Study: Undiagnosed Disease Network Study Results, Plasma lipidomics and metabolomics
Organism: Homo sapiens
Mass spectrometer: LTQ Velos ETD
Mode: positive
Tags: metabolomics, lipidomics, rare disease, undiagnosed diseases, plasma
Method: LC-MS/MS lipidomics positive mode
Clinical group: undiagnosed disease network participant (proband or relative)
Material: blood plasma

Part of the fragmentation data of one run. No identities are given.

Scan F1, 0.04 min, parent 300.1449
1) 106.0999	7.0
2) 181.0781	6.3
3) 184.1274	9.9
4) 194.1316	5.7
5) 212.1340	11.1
6) 242.0807	8.1
7) 264.2018	5.0
8) 264.9360	6.2
9) 282.1000	35.2
10) 283.1605	100.0

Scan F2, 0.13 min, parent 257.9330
1) 99.1128	28.6
2) 137.0417	15.6
3) 139.0642	22.6
4) 171.1119	20.4
5) 173.9660	19.8
6) 175.0197	17.3
7) 199.2355	16.4
8) 216.9345	70.8
9) 240.2713	100.0
10) 241.0587	97.4

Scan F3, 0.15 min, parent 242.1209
1) 128.0907	34.2
2) 143.0246	12.0
3) 152.1955	12.3
4) 170.1251	9.1
5) 181.9165	100.0
6) 185.0729	22.3
7) 200.0056	31.2
8) 200.8941	21.5
9) 224.1223	77.5
10) 225.0952	20.0

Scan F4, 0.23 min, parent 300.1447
1) 114.0519	11.3
2) 156.1672	20.1
3) 198.1434	14.3
4) 239.2635	12.7
5) 258.9969	13.5
6) 264.1924	12.4
7) 271.1831	14.2
8) 282.0712	99.0
9) 283.1653	100.0
10) 284.1051	11.2

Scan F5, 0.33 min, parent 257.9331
1) 111.0867	13.7
2) 117.0884	11.4
3) 132.9821	11.8
4) 153.0800	20.6
5) 196.9571	16.2
6) 216.8654	64.0
7) 229.1522	12.3
8) 235.0312	13.0
9) 240.1960	100.0
10) 241.1866	98.8

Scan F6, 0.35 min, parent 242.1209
1) 114.1368	20.3
2) 128.1479	18.6
3) 138.1060	23.4
4) 165.0219	25.4
5) 182.0266	63.5
6) 200.8420	50.7
7) 205.9708	28.1
8) 214.2397	29.4
9) 224.2368	100.0
10) 225.2257	94.6

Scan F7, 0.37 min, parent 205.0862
1) 104.0398	17.9
2) 105.1291	25.4
3) 109.0256	15.4
4) 121.1489	31.0
5) 130.0297	10.8
6) 137.0777	12.5
7) 144.9633	6.5
8) 148.9974	100.0
9) 159.0184	15.2
10) 198.0285	7.0

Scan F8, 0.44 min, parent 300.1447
1) 170.0707	10.9
2) 178.1483	8.5
3) 179.8985	8.1
4) 204.2292	7.8
5) 241.2425	21.5
6) 242.1678	14.6
7) 256.2505	9.4
8) 264.2310	12.9
9) 270.0487	7.5
10) 283.2845	100.0

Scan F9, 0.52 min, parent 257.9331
1) 85.0147	8.5
2) 99.0653	6.2
3) 117.0357	5.7
4) 169.1495	4.9
5) 209.2426	7.8
6) 215.1791	13.8
7) 216.7735	52.7
8) 239.0862	31.6
9) 240.2068	100.0
10) 241.2831	54.9

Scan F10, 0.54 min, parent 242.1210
1) 107.0025	31.4
2) 112.9935	19.2
3) 154.8522	16.3
4) 168.0627	16.8
5) 182.1705	79.0
6) 196.1505	12.6
7) 201.1188	39.7
8) 223.2770	28.2
9) 224.2073	100.0
10) 225.2748	65.2

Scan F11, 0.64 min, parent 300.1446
1) 109.0846	11.2
2) 168.0701	23.4
3) 199.1996	10.5
4) 237.0003	11.3
5) 254.3080	15.2
6) 258.2126	17.8
7) 264.1424	14.6
8) 272.2358	8.0
9) 282.1765	100.0
10) 283.1310	93.8

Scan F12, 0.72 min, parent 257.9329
1) 99.0779	13.4
2) 135.0179	16.9
3) 145.1439	22.0
4) 156.0311	12.6
5) 212.1448	13.3
6) 213.9490	12.2
7) 216.9356	40.4
8) 239.2216	14.5
9) 240.2040	70.1
10) 241.1294	100.0

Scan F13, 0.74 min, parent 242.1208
1) 143.1012	17.5
2) 172.1449	15.2
3) 182.1840	41.7
4) 189.1887	11.3
5) 196.1545	12.4
6) 200.0838	88.6
7) 200.7842	34.0
8) 223.1042	19.2
9) 224.1322	100.0
10) 225.0191	59.8

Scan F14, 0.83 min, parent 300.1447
1) 113.1379	10.4
2) 168.1741	9.6
3) 212.0863	12.0
4) 241.2292	9.9
5) 254.0743	24.3
6) 256.9569	9.3
7) 258.1220	12.3
8) 264.1382	10.2
9) 282.1655	100.0
10) 283.1339	95.6

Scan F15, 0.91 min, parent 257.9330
1) 141.0980	43.5
2) 165.1077	34.8
3) 177.1777	44.4
4) 200.8842	39.5
5) 212.1844	41.0
6) 216.8785	91.1
7) 223.1598	54.8
8) 239.2415	93.7
9) 240.1387	89.1
10) 241.2075	100.0

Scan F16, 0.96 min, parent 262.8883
1) 132.1121	16.8
2) 135.1324	6.8
3) 147.0667	5.0
4) 149.1793	5.7
5) 164.8811	44.2
6) 203.2532	7.8
7) 216.9947	6.3
8) 220.9515	4.7
9) 234.9864	4.2
10) 245.1454	100.0

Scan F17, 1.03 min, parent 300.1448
1) 111.9893	8.6
2) 168.1028	8.4
3) 183.0858	25.8
4) 200.0674	12.7
5) 212.2459	9.1
6) 242.2671	12.8
7) 253.7399	14.2
8) 254.8778	9.4
9) 282.1236	61.2
10) 283.2068	100.0

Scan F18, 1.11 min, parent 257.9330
1) 98.9849	17.2
2) 124.0028	15.4
3) 163.0328	14.0
4) 183.1638	57.3
5) 216.2222	20.8
6) 216.9785	71.5
7) 234.7740	30.1
8) 239.1044	47.8
9) 240.0859	100.0
10) 241.1608	93.2

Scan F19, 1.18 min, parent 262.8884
1) 127.0930	4.4
2) 132.1348	23.2
3) 164.8919	30.6
4) 171.1877	4.2
5) 178.1074	5.6
6) 202.1772	4.8
7) 205.1526	3.7
8) 219.1836	3.1
9) 235.2677	3.5
10) 245.0365	100.0

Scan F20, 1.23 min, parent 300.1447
1) 183.0779	8.7
2) 226.2244	12.0
3) 239.9097	27.3
4) 241.2738	14.1
5) 254.2583	21.6
6) 255.1519	8.5
7) 258.1259	11.0
8) 270.0971	8.0
9) 282.1956	75.5
10) 283.1649	100.0

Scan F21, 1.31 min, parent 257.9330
1) 98.9413	19.2
2) 140.9929	12.2
3) 153.1586	11.5
4) 168.1708	14.2
5) 170.1301	11.8
6) 197.0733	16.7
7) 213.2279	11.4
8) 215.2402	10.2
9) 240.1066	100.0
10) 241.2002	78.7

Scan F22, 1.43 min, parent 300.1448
1) 123.1118	6.6
2) 174.1659	8.2
3) 189.1288	6.5
4) 200.1188	10.3
5) 226.2688	20.1
6) 254.2381	19.2
7) 255.1339	8.4
8) 259.0523	6.9
9) 282.3044	72.2
10) 283.1643	100.0

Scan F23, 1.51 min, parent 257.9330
1) 98.9664	34.3
2) 154.0482	12.0
3) 165.1609	11.9
4) 166.1404	13.8
5) 183.1461	11.5
6) 193.2432	11.2
7) 216.8233	97.2
8) 234.9942	15.7
9) 240.2570	72.8
10) 241.0946	100.0

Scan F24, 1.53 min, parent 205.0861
1) 104.1136	10.7
2) 105.0628	16.3
3) 109.0710	13.3
4) 121.0540	10.4
5) 145.1194	22.7
6) 149.0757	100.0
7) 159.1631	10.7
8) 163.1850	18.9
9) 177.0683	25.4
10) 187.0240	23.2

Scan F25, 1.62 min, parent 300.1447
1) 123.9638	10.8
2) 167.9733	27.4
3) 186.0788	13.7
4) 225.1491	13.1
5) 241.1815	11.0
6) 255.1165	15.8
7) 258.1368	16.0
8) 265.2061	10.3
9) 268.1338	12.7
10) 283.1128	100.0

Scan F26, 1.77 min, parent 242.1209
1) 154.0212	38.4
2) 156.1170	43.4
3) 182.0888	53.9
4) 196.0440	21.6
5) 200.0610	76.5
6) 200.9109	24.9
7) 206.2134	44.2
8) 215.0104	30.4
9) 224.0572	87.6
10) 225.1384	100.0

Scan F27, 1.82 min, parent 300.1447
1) 168.1276	7.0
2) 177.1839	4.8
3) 212.1203	7.3
4) 222.2094	4.9
5) 241.2086	10.9
6) 255.3202	5.5
7) 265.2988	10.8
8) 280.1757	5.6
9) 282.3267	67.0
10) 283.2126	100.0

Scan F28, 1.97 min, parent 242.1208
1) 121.0906	12.5
2) 169.0691	22.3
3) 183.2067	27.0
4) 196.0640	9.0
5) 200.1798	31.2
6) 200.9655	48.7
7) 206.2491	17.4
8) 207.1822	15.5
9) 224.0658	100.0
10) 225.1010	38.9

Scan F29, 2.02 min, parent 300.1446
1) 106.0894	5.3
2) 143.0508	6.2
3) 166.9503	5.5
4) 226.1685	6.1
5) 240.1609	8.6
6) 258.2385	9.4
7) 265.1239	12.3
8) 266.2264	8.0
9) 282.2206	56.3
10) 283.1463	100.0

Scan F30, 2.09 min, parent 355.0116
1) 239.1157	11.9
2) 247.0559	14.2
3) 263.2641	6.1
4) 264.9764	6.0
5) 293.0164	57.0
6) 295.0429	49.9
7) 296.2364	7.0
8) 309.0999	100.0
9) 310.9599	6.9
10) 337.0602	93.3

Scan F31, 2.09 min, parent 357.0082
1) 246.9847	17.4
2) 265.2652	13.4
3) 283.2729	9.3
4) 295.0760	42.8
5) 296.1439	11.0
6) 297.0570	60.6
7) 311.0526	100.0
8) 312.2168	15.8
9) 313.1137	16.1
10) 339.0773	93.0

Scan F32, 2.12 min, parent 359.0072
1) 239.0881	4.5
2) 247.1721	11.2
3) 297.0214	33.5
4) 298.1228	24.8
5) 299.0499	50.8
6) 312.1900	10.1
7) 313.0755	95.8
8) 315.1119	18.1
9) 339.2958	11.9
10) 341.0774	100.0

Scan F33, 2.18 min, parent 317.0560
1) 102.0382	5.2
2) 256.2057	55.3
3) 257.0560	15.0
4) 271.0435	100.0
5) 273.1874	4.7
6) 289.0578	65.5
7) 290.1057	6.0
8) 299.0508	93.0
9) 300.0528	13.7
10) 308.7366	3.8

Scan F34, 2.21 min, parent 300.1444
1) 142.1130	9.9
2) 153.0273	10.1
3) 186.0024	8.9
4) 255.1572	17.0
5) 256.1058	16.4
6) 258.0703	10.3
7) 258.9307	9.7
8) 265.2297	14.6
9) 282.2439	100.0
10) 283.2654	79.2

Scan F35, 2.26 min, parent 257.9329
1) 59.0914	100.0
2) 104.1358	26.1
3) 112.0874	9.3
4) 152.0221	7.3
5) 199.2422	11.6
6) 211.2620	12.0
7) 216.9592	14.0
8) 229.2209	7.1
9) 230.0731	11.1
10) 239.2814	18.2

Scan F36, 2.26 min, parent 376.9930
1) 160.0614	4.6
2) 243.0270	4.3
3) 261.0469	3.4
4) 278.8528	15.0
5) 279.0544	3.3
6) 286.9982	56.8
7) 296.8637	23.8
8) 316.9720	8.9
9) 330.9882	100.0
10) 376.9934	95.4

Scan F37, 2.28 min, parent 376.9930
1) 195.0941	8.3
2) 293.0271	20.8
3) 319.3509	10.7
4) 331.1130	30.4
5) 335.0917	9.1
6) 341.1870	13.3
7) 345.1300	14.2
8) 358.1763	13.7
9) 359.1621	100.0
10) 360.1489	24.8

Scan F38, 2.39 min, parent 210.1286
1) 136.1062	3.1
2) 148.1061	6.9
3) 149.0792	11.2
4) 150.0855	41.4
5) 151.0917	18.0
6) 163.1172	5.0
7) 164.1234	5.2
8) 191.0899	27.7
9) 192.0961	100.0
10) 193.1022	47.3

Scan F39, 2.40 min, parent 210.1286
1) 191.0907	26.1
2) 192.0775	100.0
3) 193.0774	50.0

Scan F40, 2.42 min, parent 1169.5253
1) 297.1619	3.9
2) 298.0251	3.1
3) 298.9822	1.6
4) 300.1969	2.0
5) 583.2280	64.5
6) 584.2382	100.0
7) 585.2150	70.3
8) 586.1619	4.4
9) 857.2244	1.6

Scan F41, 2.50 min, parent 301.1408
1) 240.2328	24.7
2) 255.1131	10.4
3) 283.1086	1.9
4) 301.1434	100.0

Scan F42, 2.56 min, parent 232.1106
1) 96.0384	15.9
2) 97.0472	11.3
3) 157.0747	3.8
4) 184.1246	2.2
5) 186.1310	7.3
6) 187.0873	1.5
7) 204.2044	2.2
8) 212.9810	5.5
9) 214.0808	100.0
10) 215.0547	66.9

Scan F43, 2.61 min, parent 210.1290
1) 148.1061	2.5
2) 149.0791	4.2
3) 150.0853	16.2
4) 151.0918	5.8
5) 163.1168	2.6
6) 164.1233	3.4
7) 191.0898	27.8
8) 192.0960	100.0
9) 193.1022	47.0
10) 210.1285	10.0

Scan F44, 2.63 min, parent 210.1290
1) 191.0929	26.1
2) 192.0945	100.0
3) 193.0864	42.5

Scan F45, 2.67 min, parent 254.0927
1) 148.9723	74.9
2) 150.0664	11.9
3) 157.0208	8.6
4) 172.1117	16.3
5) 186.8854	8.1
6) 195.2227	6.2
7) 219.0402	41.5
8) 222.2070	27.5
9) 236.1132	70.6
10) 237.0885	100.0

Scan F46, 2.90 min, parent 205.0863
1) 95.0574	8.3
2) 96.0339	7.9
3) 100.9100	8.1
4) 163.0950	65.2
5) 163.1121	14.8
6) 164.9209	52.9
7) 178.9607	8.5
8) 187.1117	13.9
9) 188.0700	15.6
10) 205.0896	100.0

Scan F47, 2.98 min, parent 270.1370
1) 173.1578	3.2
2) 181.0331	4.0
3) 195.8898	3.1
4) 198.9042	3.8
5) 210.1854	7.6
6) 211.9125	8.3
7) 227.2100	3.8
8) 229.9239	100.0
9) 239.9195	43.9
10) 252.2097	3.6

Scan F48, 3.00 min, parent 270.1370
1) 103.1034	24.7
2) 120.0045	26.8
3) 123.0551	9.2
4) 138.8763	9.5
5) 209.1683	12.3
6) 224.1584	11.5
7) 227.2343	100.0
8) 242.2124	10.2
9) 252.1991	65.5
10) 253.1414	52.1

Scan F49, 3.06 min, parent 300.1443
1) 168.0202	12.0
2) 199.1616	3.9
3) 203.1863	5.3
4) 238.2342	4.8
5) 240.2802	10.0
6) 255.2055	5.2
7) 259.0095	16.6
8) 272.1730	3.7
9) 282.1354	33.1
10) 283.0799	100.0

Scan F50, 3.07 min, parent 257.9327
1) 99.0882	7.2
2) 166.2003	6.8
3) 198.1976	100.0
4) 200.8479	7.3
5) 212.1240	10.9
6) 215.1210	19.0
7) 216.1661	68.5
8) 216.9416	15.6
9) 240.2755	15.7
10) 241.1302	18.0

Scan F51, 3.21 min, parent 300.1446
1) 118.0887	7.3
2) 239.7513	4.6
3) 241.0901	14.4
4) 242.1073	6.6
5) 252.2994	5.0
6) 255.0127	7.9
7) 268.0852	4.5
8) 272.2805	4.4
9) 282.2743	37.8
10) 283.1006	100.0

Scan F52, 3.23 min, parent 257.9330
1) 99.0706	26.4
2) 141.1535	23.4
3) 147.0208	22.6
4) 198.1118	57.1
5) 215.9422	20.9
6) 216.9113	54.8
7) 229.2499	34.1
8) 239.2133	68.7
9) 240.1893	99.3
10) 241.1859	100.0

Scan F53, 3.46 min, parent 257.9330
1) 98.9587	18.2
2) 161.0916	30.1
3) 183.0851	24.6
4) 187.9445	24.0
5) 211.1320	27.1
6) 217.0703	65.0
7) 226.1436	31.3
8) 239.1752	36.5
9) 240.0882	79.2
10) 241.0959	100.0

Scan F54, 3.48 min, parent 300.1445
1) 86.1066	17.6
2) 221.2630	6.9
3) 227.2124	9.5
4) 230.1671	4.7
5) 238.2428	10.5
6) 239.0609	12.5
7) 255.2628	19.0
8) 282.2812	39.9
9) 283.1698	100.0
10) 292.0035	4.6

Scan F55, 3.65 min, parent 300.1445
1) 81.1041	11.2
2) 127.9765	10.4
3) 195.0139	11.5
4) 199.0920	20.3
5) 239.1364	21.3
6) 240.1406	25.9
7) 243.1833	12.4
8) 258.2052	11.0
9) 282.1642	69.7
10) 283.0342	100.0

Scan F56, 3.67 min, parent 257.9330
1) 184.1039	24.1
2) 197.1503	57.4
3) 213.2290	40.7
4) 214.2171	30.6
5) 215.0089	39.2
6) 217.1406	92.2
7) 235.0305	25.0
8) 239.1186	37.4
9) 240.1986	100.0
10) 241.1751	98.1

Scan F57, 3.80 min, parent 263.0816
1) 109.0634	3.7
2) 132.0672	21.9
3) 163.1063	5.1
4) 164.9199	17.2
5) 175.2162	5.1
6) 177.1788	6.1
7) 179.0930	8.7
8) 203.0273	6.1
9) 217.1104	11.1
10) 245.1795	100.0

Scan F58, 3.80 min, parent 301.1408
1) 240.2327	18.4
2) 301.1439	100.0

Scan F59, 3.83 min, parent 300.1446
1) 143.1084	2.8
2) 200.2058	13.9
3) 237.1935	4.1
4) 240.1609	6.5
5) 241.1226	5.7
6) 258.0300	4.3
7) 265.2131	4.8
8) 282.1887	36.7
9) 283.1160	100.0
10) 284.2076	5.3

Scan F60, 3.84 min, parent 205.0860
1) 191.1106	99.9
2) 195.1883	100.0
